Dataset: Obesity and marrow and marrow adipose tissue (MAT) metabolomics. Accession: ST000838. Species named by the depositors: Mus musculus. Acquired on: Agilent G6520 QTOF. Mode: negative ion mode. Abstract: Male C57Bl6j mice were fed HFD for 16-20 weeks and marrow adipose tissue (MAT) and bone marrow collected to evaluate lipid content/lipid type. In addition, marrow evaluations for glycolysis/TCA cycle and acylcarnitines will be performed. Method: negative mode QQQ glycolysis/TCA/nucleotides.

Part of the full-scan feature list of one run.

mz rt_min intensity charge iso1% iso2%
250.041 4.75 1.4e3 - - -
259.921 4.75 1.1e3 - - -
175.163 4.77 8.3e2 - - -
275.110 4.79 1.6e3 - - -
297.825 4.79 1.2e3 - - -
474.253 4.79 7.7e2 - - -
366.891 4.80 1.4e3 - - -
143.074 4.80 1.1e3 - - -
136.938 4.80 1.0e3 - - -
173.038 4.80 1.0e3 - - -
325.186 4.82 1.3e3 - - -
230.918 4.82 9.5e2 - - -
291.104 4.82 8.4e2 - - -
272.886 4.84 1.0e3 - - -
211.065 4.84 8.7e2 - - -
255.823 4.85 1.2e3 - - -
303.235 4.85 1.0e3 1 34 -
461.279 4.85 9.9e2 - - -
253.023 4.89 1.6e3 - - -
299.204 4.90 1.3e3 - - -
301.219 4.90 1.0e3 - - -
293.180 4.90 8.1e2 - - -
396.867 4.92 1.7e3 1 26 -
171.140 4.92 1.3e3 - - -
262.070 4.92 1.0e3 - - -
470.257 4.95 1.5e3 - - -
230.988 4.95 9.0e2 - - -
275.108 4.97 1.3e3 - - -
211.935 4.97 1.1e3 - - -
289.104 4.97 8.4e2 - - -
260.923 4.97 8.3e2 - - -
347.094 4.97 8.2e2 - - -
461.273 4.99 1.1e3 - - -
265.149 5.00 1.4e3 - - -
115.041 5.00 1.4e3 - - -
250.984 5.00 1.3e3 - - -
388.134 5.00 1.1e3 - - -
195.036 5.02 1.0e3 - - -
440.878 5.03 7.6e2 - - -
269.250 5.05 9.4e2 - - -
337.901 5.08 1.3e3 - - -
360.141 5.08 9.4e2 - - -
271.086 5.08 7.7e2 - - -
503.275 5.10 1.2e3 - - -
502.261 5.10 9.6e2 - - -
488.275 5.10 9.1e2 - - -
257.928 5.12 1.6e3 - - -
311.912 5.12 1.6e3 - - -
501.266 5.12 1.2e3 - - -
164.838 5.12 9.9e2 - - -
313.911 5.13 1.6e3 - - -
211.936 5.13 1.5e3 - - -
259.923 5.13 1.5e3 - - -
288.071 5.13 1.2e3 - - -
329.928 5.13 1.1e3 - - -
587.348 5.13 8.8e2 - - -
415.181 5.13 8.5e2 - - -
380.909 5.13 8.0e2 - - -
134.895 5.15 1.5e3 - - -
515.282 5.15 1.2e3 - - -
212.931 5.15 1.1e3 - - -
317.097 5.15 9.7e2 - - -
513.292 5.15 8.8e2 - - -
389.124 5.15 8.7e2 - - -
583.327 5.15 7.6e2 - - -
246.061 5.15 7.6e2 - - -
263.059 5.17 1.7e3 - - -
297.032 5.17 1.7e3 - - -
250.046 5.17 1.4e3 - - -
489.276 5.17 1.4e3 1 38 -
486.254 5.17 1.3e3 - - -
372.139 5.17 1.1e3 - - -
262.065 5.17 9.4e2 - - -
246.058 5.17 7.8e2 - - -
489.281 5.18 1.3e3 - - -
331.100 5.18 1.3e3 - - -
472.250 5.18 1.2e3 - - -
365.032 5.18 1.2e3 - - -
388.138 5.18 1.1e3 - - -
338.901 5.18 1.1e3 - - -
501.262 5.18 1.1e3 - - -
268.903 5.20 1.2e3 - - -
260.921 5.20 1.0e3 - - -
517.281 5.20 8.6e2 - - -
327.023 5.22 1.6e3 - - -
253.021 5.22 1.1e3 - - -
389.025 5.22 9.5e2 - - -
474.245 5.22 8.0e2 - - -
461.271 5.23 1.2e3 - - -
291.105 5.23 9.8e2 - - -
444.243 5.23 8.6e2 - - -
250.983 5.25 1.3e3 - - -
194.908 5.25 8.5e2 - - -
527.281 5.27 8.0e2 - - -
157.125 5.28 1.5e3 - - -
587.352 5.28 7.6e2 - - -
272.887 5.32 1.0e3 - - -
251.036 5.32 8.5e2 - - -
473.268 5.32 7.8e2 - - -
502.259 5.33 8.6e2 - - -
211.065 5.33 7.9e2 - - -
250.042 5.35 1.3e3 - - -
275.110 5.35 1.2e3 - - -
265.148 5.35 8.0e2 - - -
293.179 5.38 1.0e3 - - -
303.234 5.38 8.9e2 - - -
330.982 5.42 1.4e3 - - -
276.935 5.43 1.2e3 - - -
253.019 5.45 1.1e3 - - -
289.910 5.47 1.3e3 - - -
290.908 5.47 1.1e3 - - -
209.066 5.47 1.1e3 - - -
280.984 5.48 1.1e3 - - -
251.034 5.48 8.9e2 - - -
325.184 5.50 1.1e3 - - -
365.034 5.52 8.4e2 - - -
389.019 5.52 8.0e2 - - -
290.912 5.53 1.0e3 - - -
291.104 5.55 8.9e2 - - -
128.035 5.57 1.1e3 - - -
297.035 5.57 8.4e2 - - -
311.912 5.58 1.4e3 - - -
341.039 5.58 1.2e3 - - -
332.919 5.60 1.4e3 - - -
529.290 5.60 1.2e3 - - -
194.909 5.60 1.1e3 - - -
335.907 5.63 1.0e3 - - -
325.186 5.65 1.0e3 - - -
527.279 5.65 7.7e2 - - -
501.266 5.66 1.1e3 - - -
111.005 5.66 9.3e2 - - -
317.098 5.66 8.7e2 - - -
293.184 5.66 7.6e2 - - -
472.244 5.68 8.2e2 - - -
488.275 5.70 9.5e2 - - -
288.069 5.71 9.0e2 - - -
389.123 5.73 8.1e2 - - -
293.178 5.75 8.6e2 - - -
311.173 5.78 1.3e3 - - -
194.909 5.78 7.9e2 - - -
444.979 5.83 7.9e2 - - -
198.956 5.88 1.0e3 - - -
389.021 5.88 8.4e2 - - -
194.914 5.90 9.2e2 - - -
489.279 5.91 1.2e3 - - -
291.103 5.91 9.0e2 - - -
260.919 5.91 7.6e2 - - -
195.038 5.93 8.5e2 - - -
212.934 5.96 1.0e3 - - -
211.066 5.96 7.5e2 - - -
335.909 6.01 8.6e2 - - -
329.924 6.01 7.6e2 - - -
299.204 6.05 1.4e3 - - -
250.044 6.05 1.4e3 - - -
365.033 6.05 9.2e2 - - -
461.275 6.05 9.1e2 - - -
502.258 6.05 8.7e2 - - -
263.059 6.06 1.5e3 - - -
276.934 6.06 1.1e3 - - -
488.277 6.06 9.7e2 - - -
209.068 6.08 1.5e3 - - -
194.909 6.08 1.2e3 - - -
275.109 6.08 1.1e3 - - -
171.137 6.08 9.6e2 - - -
331.921 6.08 7.9e2 - - -
311.171 6.10 1.5e3 1 26 -
472.249 6.13 8.5e2 - - -
250.042 6.16 1.3e3 - - -
489.274 6.18 1.0e3 - - -
253.020 6.20 1.2e3 - - -
276.057 6.20 1.1e3 - - -
421.228 6.20 1.0e3 - - -
290.909 6.20 1.0e3 - - -
275.105 6.21 1.1e3 - - -
212.932 6.23 1.1e3 - - -
335.906 6.23 9.3e2 - - -
502.257 6.23 8.3e2 - - -
529.292 6.25 9.7e2 - - -
195.035 6.25 8.5e2 - - -
225.079 6.29 7.9e2 - - -
332.921 6.33 1.4e3 - - -
211.932 6.34 1.1e3 - - -
276.935 6.36 9.6e2 - - -
389.128 6.38 9.3e2 - - -
513.295 6.38 7.8e2 - - -
275.107 6.43 1.0e3 - - -
389.023 6.43 8.9e2 - - -
331.924 6.43 8.9e2 - - -
365.037 6.44 7.9e2 - - -
275.056 6.44 7.7e2 - - -
326.025 6.46 1.1e3 - - -
164.839 6.46 1.1e3 - - -
303.232 6.46 8.2e2 - - -
262.067 6.48 8.9e2 - - -
311.171 6.49 1.2e3 - - -
195.038 6.49 9.5e2 - - -
263.057 6.53 1.6e3 - - -
313.912 6.53 1.2e3 - - -
486.252 6.53 1.1e3 - - -
538.961 6.54 8.4e2 - - -
329.926 6.54 7.8e2 - - -
291.101 6.56 9.1e2 - - -
390.133 6.56 7.9e2 - - -
316.066 6.58 1.6e3 - - -
199.807 6.58 1.1e3 - - -
389.121 6.58 9.0e2 - - -
365.032 6.59 8.2e2 - - -
171.103 6.59 8.1e2 - - -
380.978 6.61 1.5e3 - - -
194.909 6.61 1.1e3 - - -
421.228 6.61 7.9e2 - - -
303.236 6.61 7.7e2 - - -
529.296 6.63 8.7e2 - - -
317.096 6.66 7.8e2 - - -
331.099 6.68 1.1e3 - - -
234.997 6.68 8.7e2 - - -
265.152 6.69 8.2e2 - - -
275.108 6.71 1.1e3 - - -
301.218 6.71 9.9e2 - - -
365.891 6.71 7.7e2 - - -
389.124 6.74 9.1e2 - - -
335.902 6.74 7.8e2 - - -
489.277 6.76 1.4e3 - - -
233.048 6.76 1.3e3 - - -
255.825 6.76 8.4e2 - - -
297.033 6.78 8.7e2 - - -
503.270 6.81 8.9e2 - - -
253.219 6.83 1.1e3 - - -
290.906 6.83 9.8e2 - - -
421.229 6.83 9.6e2 - - -
257.822 6.83 9.1e2 - - -
587.350 6.83 8.7e2 - - -
402.999 6.83 8.3e2 - - -
366.890 6.84 1.3e3 1 27 -
234.998 6.84 1.1e3 - - -
529.287 6.84 8.6e2 - - -
326.026 6.86 1.1e3 - - -
489.275 6.86 8.8e2 - - -
291.100 6.86 8.7e2 - - -
194.914 6.86 8.3e2 - - -
265.034 6.86 8.0e2 - - -
515.284 6.89 8.8e2 - - -
285.051 6.93 8.4e2 - - -
211.934 6.94 1.4e3 - - -
276.055 6.96 1.5e3 - - -
230.988 6.96 9.4e2 - - -
269.249 6.97 1.0e3 - - -
212.932 6.97 8.9e2 - - -
394.979 6.97 8.2e2 - - -
325.184 7.01 9.9e2 - - -
330.087 7.01 7.6e2 - - -
489.286 7.02 9.2e2 - - -
270.901 7.02 8.9e2 - - -
233.044 7.04 1.5e3 - - -
253.218 7.04 8.5e2 - - -
331.921 7.04 8.3e2 - - -
318.067 7.04 7.9e2 - - -
472.252 7.06 7.5e2 - - -
212.929 7.07 7.8e2 - - -
332.920 7.11 1.1e3 - - -
290.904 7.12 1.2e3 - - -
194.908 7.12 7.9e2 - - -
513.293 7.12 7.5e2 - - -
152.885 7.16 9.9e2 - - -
331.101 7.17 1.4e3 - - -
275.105 7.17 1.0e3 - - -
289.086 7.17 9.8e2 - - -
444.980 7.17 8.6e2 - - -
275.055 7.19 9.6e2 - - -
461.268 7.21 8.0e2 - - -
281.251 7.22 1.6e3 - - -
235.000 7.22 8.6e2 - - -
280.987 7.22 8.1e2 - - -
280.984 7.24 9.6e2 - - -
502.256 7.24 8.5e2 - - -
415.174 7.26 8.1e2 - - -
489.279 7.27 9.6e2 - - -
325.183 7.27 9.3e2 - - -
403.004 7.27 7.8e2 - - -
177.043 7.31 1.6e3 - - -
297.032 7.31 1.2e3 - - -
291.099 7.31 9.0e2 - - -
503.279 7.31 8.5e2 - - -
276.936 7.31 8.2e2 - - -
253.020 7.32 1.0e3 - - -
365.034 7.32 8.8e2 - - -
313.910 7.34 1.1e3 - - -
529.290 7.34 8.5e2 - - -
317.094 7.36 9.3e2 - - -
461.274 7.36 8.4e2 - - -
472.245 7.37 8.3e2 - - -
211.064 7.37 8.0e2 - - -
209.066 7.39 1.3e3 - - -
331.098 7.39 1.1e3 - - -
198.957 7.41 1.0e3 - - -
538.961 7.41 9.5e2 - - -
346.095 7.41 9.0e2 - - -
515.283 7.42 9.5e2 - - -
265.149 7.42 9.1e2 - - -
396.866 7.42 9.0e2 - - -
587.352 7.42 8.0e2 - - -
303.232 7.44 7.7e2 - - -
253.219 7.46 1.2e3 - - -
290.071 7.46 9.6e2 - - -
430.976 7.47 8.9e2 - - -
346.097 7.47 7.9e2 - - -
486.253 7.49 1.1e3 - - -
290.908 7.49 1.0e3 - - -
325.188 7.49 9.4e2 - - -
280.985 7.52 9.0e2 - - -
132.869 7.52 7.8e2 - - -
304.065 7.54 1.3e3 - - -
341.039 7.54 1.2e3 - - -
199.170 7.54 9.2e2 - - -
253.218 7.56 9.9e2 - - -
195.035 7.56 9.3e2 - - -
330.974 7.57 1.5e3 - - -
262.072 7.57 8.0e2 - - -
134.895 7.59 1.5e3 - - -
233.047 7.60 1.6e3 - - -
415.181 7.60 7.5e2 - - -
313.913 7.62 1.2e3 - - -
275.107 7.62 1.2e3 - - -
250.983 7.64 1.7e3 - - -
326.024 7.65 1.2e3 - - -
317.094 7.65 1.2e3 - - -
503.278 7.65 1.1e3 - - -
270.903 7.65 7.8e2 - - -
250.042 7.67 1.4e3 - - -
502.257 7.67 7.8e2 - - -
230.988 7.69 9.3e2 - - -
253.014 7.70 1.3e3 - - -
212.931 7.70 1.0e3 - - -
152.940 7.72 1.4e3 - - -
209.069 7.72 1.3e3 - - -
281.251 7.74 1.4e3 - - -
366.889 7.74 1.0e3 - - -
488.270 7.75 8.6e2 - - -
234.999 7.77 1.1e3 - - -
176.984 7.80 1.3e3 - - -
489.277 7.80 1.0e3 - - -
198.957 7.80 8.8e2 - - -
111.008 7.80 8.1e2 - - -
394.977 7.80 7.8e2 - - -
330.976 7.82 1.6e3 - - -
198.959 7.82 7.7e2 - - -
280.986 7.84 1.1e3 - - -
325.184 7.84 8.7e2 - - -
251.035 7.85 7.7e2 - - -
303.232 7.87 8.2e2 - - -
122.969 7.87 7.8e2 - - -
180.992 7.89 9.9e2 - - -
346.098 7.89 8.7e2 - - -
290.906 7.90 1.1e3 - - -
255.824 7.90 9.3e2 - - -
389.121 7.92 1.2e3 - - -
461.276 7.92 9.3e2 - - -
403.000 7.92 9.2e2 - - -
262.065 7.94 8.8e2 - - -
250.044 7.95 1.7e3 - - -
111.003 7.95 9.5e2 - - -
311.170 7.95 9.4e2 - - -
472.249 7.95 9.0e2 - - -
174.061 7.95 7.8e2 - - -
330.088 7.97 8.3e2 - - -
489.279 7.99 1.1e3 - - -
276.934 7.99 9.5e2 - - -
198.956 7.99 8.1e2 - - -
268.803 8.00 1.0e3 - - -
291.100 8.00 8.2e2 - - -
325.182 8.02 8.7e2 - - -
313.913 8.02 8.6e2 - - -
265.031 8.02 7.6e2 - - -
515.280 8.04 9.7e2 - - -
241.219 8.05 1.4e3 - - -
290.071 8.05 8.4e2 - - -
343.110 8.05 7.7e2 - - -
624.324 8.07 1.5e3 - - -
367.063 8.07 7.5e2 - - -
253.019 8.09 1.4e3 - - -
301.219 8.09 9.4e2 - - -
297.035 8.09 9.1e2 - - -
513.290 8.09 7.7e2 - - -
289.911 8.10 1.1e3 - - -
94.926 8.12 1.2e3 - - -
366.890 8.12 1.2e3 - - -
501.263 8.12 9.9e2 - - -
326.026 8.14 1.3e3 - - -
317.088 8.14 1.1e3 - - -
234.999 8.14 1.0e3 - - -
587.348 8.14 8.5e2 - - -
253.217 8.15 9.4e2 - - -
515.286 8.15 8.0e2 - - -
318.067 8.19 9.5e2 - - -
488.267 8.19 8.3e2 - - -
199.172 8.19 7.8e2 - - -
390.130 8.20 9.0e2 - - -
346.095 8.20 8.5e2 - - -
331.102 8.22 1.5e3 - - -
297.031 8.22 1.1e3 - - -
